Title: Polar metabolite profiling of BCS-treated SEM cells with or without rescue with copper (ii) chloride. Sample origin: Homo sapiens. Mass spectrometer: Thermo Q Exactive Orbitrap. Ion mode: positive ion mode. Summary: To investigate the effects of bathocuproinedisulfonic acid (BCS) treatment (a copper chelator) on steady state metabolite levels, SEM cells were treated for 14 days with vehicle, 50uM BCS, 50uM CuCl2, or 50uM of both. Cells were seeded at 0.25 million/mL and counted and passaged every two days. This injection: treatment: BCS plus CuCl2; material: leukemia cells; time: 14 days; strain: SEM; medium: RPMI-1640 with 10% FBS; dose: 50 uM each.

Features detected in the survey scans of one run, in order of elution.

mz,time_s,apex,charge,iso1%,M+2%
213.094,439,7.1e4,-,-,-
153.127,439,6.9e4,-,-,-
249.185,439,6.8e4,-,-,-
413.172,439,5.6e4,-,-,-
146.980,441,6.4e5,-,-,-
327.157,441,5.8e5,-,-,-
116.079,441,3.2e5,-,-,-
537.078,441,1.8e5,-,-,-
322.076,441,1.6e5,-,-,-
251.000,441,1.0e5,-,-,-
352.320,441,8.4e4,-,-,-
836.905,441,8.3e4,-,-,-
219.174,441,8.0e4,-,-,-
198.124,441,7.1e4,-,-,-
227.200,441,6.3e4,-,-,-
202.017,441,5.5e4,-,-,-
263.076,442,2.5e5,-,-,-
116.085,442,2.4e5,-,-,-
194.048,442,2.2e5,-,-,-
116.060,442,2.2e5,-,-,-
219.019,442,9.9e4,-,-,-
169.133,442,7.5e4,-,-,-
145.985,442,7.1e4,-,-,-
87.104,442,6.7e4,-,-,-
136.112,444,3.5e5,-,-,-
501.389,444,1.8e5,1,40,-
327.077,444,7.1e4,-,-,-
172.170,444,6.9e4,-,-,-
143.107,444,6.8e4,-,-,-
335.032,444,6.7e4,-,-,-
260.196,444,6.6e4,-,-,-
156.991,445,9.3e4,-,-,-
186.124,445,9.2e4,-,-,-
177.055,445,9.2e4,-,-,-
534.379,445,8.5e4,-,-,-
236.149,445,8.3e4,-,-,-
94.065,445,5.8e4,-,-,-
235.154,445,5.6e4,-,-,-
213.123,447,1.9e5,-,-,-
389.118,447,1.6e5,-,-,-
125.096,447,1.1e5,-,-,-
152.128,447,1.0e5,-,-,-
107.070,447,8.0e4,-,-,-
136.105,447,7.4e4,-,-,-
178.986,447,5.5e4,-,-,-
194.997,447,5.2e4,-,-,-
200.055,448,3.1e5,-,-,-
150.998,448,1.3e5,-,-,-
175.123,448,7.5e4,-,-,-
456.161,450,1.3e5,-,-,-
274.055,450,8.5e4,-,-,-
354.983,450,7.9e4,-,-,-
202.144,450,6.4e4,-,-,-
401.986,450,5.8e4,-,-,-
347.096,451,1.1e5,-,-,-
113.035,451,8.4e4,-,-,-
233.065,451,8.1e4,-,-,-
465.155,451,8.0e4,-,-,-
73.065,451,7.3e4,-,-,-
75.055,451,6.6e4,-,-,-
227.103,451,6.5e4,-,-,-
328.011,451,6.0e4,-,-,-
235.169,451,5.9e4,-,-,-
197.153,451,5.7e4,-,-,-
189.123,453,5.0e5,-,-,-
378.131,453,2.1e5,-,-,-
192.098,453,1.8e5,-,-,-
228.232,453,9.3e4,-,-,-
368.163,453,7.9e4,-,-,-
216.972,453,7.9e4,-,-,-
410.372,453,6.3e4,-,-,-
192.174,453,5.2e4,-,-,-
456.230,453,5.1e4,-,-,-
118.065,454,2.4e5,-,-,-
164.143,454,2.1e5,-,-,-
297.134,454,1.7e5,-,-,-
449.336,454,1.4e5,-,-,-
121.065,454,1.2e5,-,-,-
183.078,454,1.2e5,-,-,-
141.066,454,1.1e5,-,-,-
170.081,454,9.0e4,-,-,-
98.077,454,7.2e4,-,-,-
244.129,454,7.0e4,-,-,-
212.087,454,6.6e4,-,-,-
230.139,454,5.2e4,-,-,-
219.097,456,2.5e5,-,-,-
129.064,456,1.6e5,-,-,-
150.076,456,1.4e5,-,-,-
168.138,456,1.1e5,-,-,-
126.073,456,1.0e5,-,-,-
112.039,456,8.5e4,-,-,-
133.061,456,7.9e4,-,-,-
270.085,456,7.3e4,-,-,-
312.126,456,6.9e4,-,-,-
114.072,456,6.6e4,-,-,-
233.135,456,5.9e4,-,-,-
293.195,456,5.8e4,-,-,-
171.076,457,5.7e5,-,-,-
173.081,457,5.1e5,-,-,-
144.096,457,4.8e5,-,-,-
129.092,457,2.6e5,-,-,-
155.071,457,1.3e5,-,-,-
137.060,457,1.3e5,-,-,-
91.054,457,1.2e5,-,-,-
236.072,457,1.1e5,-,-,-
271.095,457,7.4e4,-,-,-
338.341,457,5.4e4,-,-,-
229.154,459,1.8e5,-,-,-
153.066,459,9.1e4,-,-,-
522.251,459,7.4e4,-,-,-
462.361,459,7.4e4,-,-,-
448.231,459,6.5e4,-,-,-
178.134,459,6.3e4,-,-,-
356.166,459,6.2e4,-,-,-
301.088,459,6.1e4,-,-,-
506.171,459,6.0e4,-,-,-
354.226,459,5.9e4,-,-,-
126.055,459,5.9e4,-,-,-
170.129,460,3.9e5,-,-,-
786.157,460,3.7e5,1,32,-
150.128,460,3.3e5,-,-,-
146.081,460,1.5e5,-,-,-
370.166,460,1.2e5,-,-,-
477.367,460,7.0e4,-,-,-
331.160,460,7.0e4,-,-,-
226.071,460,5.5e4,-,-,-
152.107,460,5.0e4,-,-,-
304.247,462,9.2e4,-,-,-
129.139,462,6.9e4,-,-,-
274.274,462,5.9e4,-,-,-
123.117,462,5.3e4,-,-,-
610.179,462,5.3e4,-,-,-
208.169,463,6.1e4,-,-,-
214.984,463,5.9e4,-,-,-
217.082,465,4.5e5,-,-,-
169.061,465,1.5e5,-,-,-
162.105,465,8.1e4,-,-,-
146.165,466,3.1e5,-,-,-
440.942,466,1.8e5,-,-,-
245.194,466,6.4e4,-,-,-
177.160,468,4.1e5,-,-,-
123.040,468,1.8e5,-,-,-
222.133,468,1.5e5,-,-,-
162.119,468,9.5e4,-,-,-
172.170,468,7.1e4,-,-,-
168.113,468,5.0e4,-,-,-
236.014,469,3.0e5,-,-,-
89.034,469,2.0e5,-,-,-
164.067,469,1.2e5,-,-,-
161.092,469,8.9e4,-,-,-
265.032,469,8.5e4,-,-,-
391.959,469,6.1e4,-,-,-
233.113,469,6.0e4,-,-,-
253.129,469,5.9e4,-,-,-
261.144,469,5.6e4,-,-,-
136.105,469,5.1e4,-,-,-
533.983,471,2.7e5,1,22,43
250.051,471,2.6e5,-,-,-
201.087,471,1.6e5,-,-,-
359.012,471,1.4e5,-,-,-
581.008,471,9.8e4,-,-,-
176.128,471,9.6e4,-,-,-
158.165,471,9.2e4,-,-,-
162.106,471,8.0e4,-,-,-
555.961,471,7.0e4,-,-,-
141.051,471,7.0e4,-,-,-
251.988,471,5.5e4,-,-,-
261.121,471,5.5e4,-,-,-
134.081,472,1.9e5,-,-,-
274.103,472,1.0e5,-,-,-
343.232,472,8.0e4,-,-,-
194.997,472,5.7e4,-,-,-
417.207,474,8.5e4,-,-,-
179.035,474,7.4e4,-,-,-
286.098,474,5.7e4,-,-,-
144.102,475,3.2e5,-,-,-
130.159,475,2.8e5,-,-,-
293.063,475,9.1e4,-,-,-
229.082,475,6.7e4,-,-,-
118.123,475,6.6e4,-,-,-
196.060,475,6.5e4,-,-,-
295.210,475,6.1e4,-,-,-
230.139,475,5.6e4,-,-,-
413.068,477,8.6e4,-,-,-
202.082,477,7.9e4,-,-,-
412.388,477,6.4e4,-,-,-
287.075,477,5.9e4,-,-,-
367.092,478,1.3e5,-,-,-
391.086,478,1.3e5,-,-,-
193.155,478,8.2e4,-,-,-
723.508,478,6.9e4,-,-,-
456.230,478,6.9e4,-,-,-
161.056,478,6.5e4,-,-,-
222.112,478,5.8e4,-,-,-
316.101,478,5.2e4,-,-,-
257.065,480,4.0e5,-,-,-
209.003,480,3.8e5,-,-,-
156.102,480,1.6e5,-,-,-
313.031,480,1.0e5,-,-,-
249.108,480,9.2e4,-,-,-
261.108,480,8.9e4,-,-,-
368.971,480,8.4e4,-,-,-
224.977,480,8.0e4,-,-,-
297.057,481,2.9e5,-,-,-
245.077,481,8.2e4,-,-,-
274.187,481,7.2e4,-,-,-
244.129,483,2.2e5,-,-,-
380.147,483,2.1e5,-,-,-
359.038,483,1.1e5,-,-,-
597.970,483,9.1e4,-,-,-
433.094,483,6.8e4,-,-,-
239.055,483,6.2e4,-,-,-
225.048,484,1.3e5,-,-,-
159.040,484,7.3e4,-,-,-
198.089,484,6.7e4,-,-,-
200.128,484,6.1e4,-,-,-
211.019,486,4.5e5,-,-,-
361.053,486,3.9e5,-,-,-
356.098,486,3.8e5,-,-,-
130.086,486,2.2e5,-,-,-
74.023,486,1.7e5,-,-,-
467.042,486,1.3e5,-,-,-
788.610,486,1.1e5,-,-,-
161.107,486,1.1e5,-,-,-
360.058,486,1.1e5,-,-,-
206.194,486,1.0e5,-,-,-
226.993,486,8.2e4,-,-,-
377.027,486,8.2e4,-,-,-
176.055,486,7.8e4,-,-,-
356.166,486,6.6e4,-,-,-
148.097,487,3.5e5,-,-,-
331.043,487,3.1e5,-,-,-
362.073,487,2.8e5,-,-,-
379.043,487,2.6e5,-,-,-
305.066,487,2.4e5,-,-,-
213.016,487,2.2e5,-,-,-
121.040,487,1.7e5,-,-,-
171.064,487,1.4e5,-,-,-
174.063,487,1.4e5,-,-,-
760.577,487,1.2e5,-,-,-
379.029,487,1.1e5,-,-,-
205.082,487,8.7e4,-,-,-
75.026,487,8.2e4,-,-,-
155.045,488,6.2e5,-,-,-
327.107,488,6.1e5,-,-,-
154.044,488,3.2e5,-,-,-
139.050,488,2.8e5,-,-,-
159.186,488,2.8e5,-,-,-
357.117,488,2.3e5,-,-,-
355.072,488,1.9e5,-,-,-
507.093,488,1.7e5,-,-,-
355.040,488,1.6e5,-,-,-
349.019,488,1.3e5,-,-,-
164.995,488,1.2e5,-,-,-
237.196,488,1.2e5,-,-,-
385.051,488,7.7e4,-,-,-
152.016,488,7.3e4,-,-,-
332.063,490,4.8e5,-,-,-
144.138,490,3.5e5,-,-,-
100.112,490,3.3e5,-,-,-
293.067,490,2.1e5,-,-,-
305.110,490,1.9e5,-,-,-
123.055,490,1.1e5,-,-,-
306.014,490,9.2e4,-,-,-
664.454,490,8.9e4,-,-,-
143.118,490,8.3e4,-,-,-
349.032,491,6.2e5,-,-,-
182.027,491,5.2e5,-,-,-
203.103,491,4.0e5,-,-,-
183.040,491,4.0e5,-,-,-
194.118,491,3.4e5,-,-,-
443.071,491,3.2e5,-,-,-
140.071,491,2.2e5,-,-,-
391.078,491,2.2e5,-,-,-
477.081,491,2.1e5,-,-,-
230.066,491,2.0e5,-,-,-
348.036,491,1.6e5,-,-,-
140.011,491,1.5e5,-,-,-
413.061,493,5.4e5,-,-,-
178.071,493,5.0e5,-,-,-
302.052,493,4.9e5,-,-,-
349.090,493,4.7e5,-,-,-
285.013,493,4.4e5,-,-,-
186.076,493,4.1e5,-,-,-
160.060,493,3.3e5,-,-,-
281.067,493,2.7e5,-,-,-
283.042,493,2.4e5,-,-,-
603.069,493,2.3e5,-,-,-
325.030,493,2.3e5,-,-,-
318.026,493,1.9e5,-,-,-
379.100,493,1.9e5,-,-,-
113.107,493,1.8e5,-,-,-
345.080,493,1.7e5,-,-,-
158.081,493,1.5e5,-,-,-
365.063,493,1.4e5,-,-,-
112.087,493,1.2e5,-,-,-
193.133,493,1.0e5,-,-,-
227.102,494,5.1e5,-,-,-
344.089,494,4.2e5,-,-,-
166.071,494,4.2e5,-,-,-
98.984,494,4.2e5,-,-,-
315.069,494,3.5e5,-,-,-
245.113,494,3.3e5,-,-,-
344.134,494,3.3e5,-,-,-
355.063,494,3.1e5,-,-,-
232.081,494,3.0e5,-,-,-
221.042,494,3.0e5,-,-,-
162.076,494,2.4e5,-,-,-
351.027,494,2.3e5,-,-,-
272.134,494,1.9e5,-,-,-
255.107,494,1.9e5,-,-,-
235.092,494,1.8e5,-,-,-
437.032,494,1.8e5,-,-,-
142.050,494,1.7e5,-,-,-
142.134,494,1.6e5,-,-,-
347.096,494,1.6e5,-,-,-
194.102,494,1.6e5,-,-,-
550.062,494,1.3e5,-,-,-
142.086,494,1.3e5,-,-,-
174.076,494,1.2e5,-,-,-
173.056,494,1.1e5,-,-,-
255.049,494,1.1e5,-,-,-
501.053,496,6.6e5,-,-,-
285.046,496,6.0e5,-,-,-
236.076,496,5.3e5,-,-,-
111.044,496,5.1e5,-,-,-
382.999,496,5.1e5,-,-,-
340.986,496,4.4e5,-,-,-
442.058,496,4.3e5,-,-,-
402.066,496,4.3e5,-,-,-
450.046,496,4.2e5,-,-,-
310.111,496,4.1e5,-,-,-
351.009,496,3.9e5,-,-,-
275.076,496,3.6e5,-,-,-
283.078,496,3.5e5,-,-,-
184.082,496,3.5e5,-,-,-
248.076,496,3.5e5,-,-,-
143.045,496,3.5e5,-,-,-
262.092,496,3.5e5,-,-,-
503.050,496,3.4e5,-,-,-
721.050,496,3.3e5,-,-,-
495.062,496,3.2e5,-,-,-
156.029,496,2.9e5,-,-,-
194.085,496,2.7e5,-,-,-
213.094,496,2.5e5,-,-,-
322.008,496,2.5e5,-,-,-
554.053,496,2.4e5,-,-,-
663.450,496,2.4e5,-,-,-
296.097,496,2.4e5,-,-,-
607.058,496,2.2e5,-,-,-
309.041,496,2.2e5,-,-,-
85.028,496,2.2e5,-,-,-
278.974,496,2.2e5,-,-,-
434.934,496,2.1e5,-,-,-
262.003,496,2.0e5,-,-,-
260.076,496,2.0e5,-,-,-
222.097,496,1.9e5,-,-,-
241.034,496,1.9e5,-,-,-
662.056,496,1.9e5,-,-,-
660.060,496,1.9e5,-,-,-
250.988,496,1.9e5,-,-,-
383.216,496,1.8e5,-,-,-
407.021,496,1.8e5,-,-,-
242.066,496,1.8e5,-,-,-
316.176,496,1.7e5,-,-,-
276.003,496,1.7e5,-,-,-
191.055,496,1.6e5,-,-,-
180.087,496,1.5e5,-,-,-
605.062,496,1.5e5,-,-,-
300.994,496,1.5e5,-,-,-
80.948,496,1.4e5,-,-,-
274.056,496,1.4e5,-,-,-
645.014,496,1.4e5,-,-,-
232.043,496,1.2e5,-,-,-
124.039,496,1.2e5,-,-,-
160.024,496,1.2e5,-,-,-
145.061,496,1.2e5,-,-,-
227.183,496,1.2e5,-,-,-
172.097,496,1.2e5,-,-,-
400.242,496,1.2e5,-,-,-
313.175,496,1.1e5,-,-,-
134.045,496,9.6e4,-,-,-
179.040,497,6.7e5,-,-,-
190.071,497,6.5e5,-,-,-
391.052,497,6.3e5,-,-,-
312.092,497,6.2e5,-,-,-
393.049,497,6.1e5,-,-,-
707.070,497,5.9e5,-,-,-
149.044,497,5.8e5,-,-,-
360.967,497,5.3e5,-,-,-
208.082,497,5.0e5,-,-,-
335.015,497,5.0e5,-,-,-
173.044,497,5.0e5,-,-,-
259.043,497,4.8e5,-,-,-
233.066,497,4.8e5,-,-,-
185.044,497,4.7e5,-,-,-
261.060,497,4.7e5,-,-,-
197.045,497,4.5e5,-,-,-
304.086,497,4.5e5,-,-,-
283.049,497,4.2e5,-,-,-
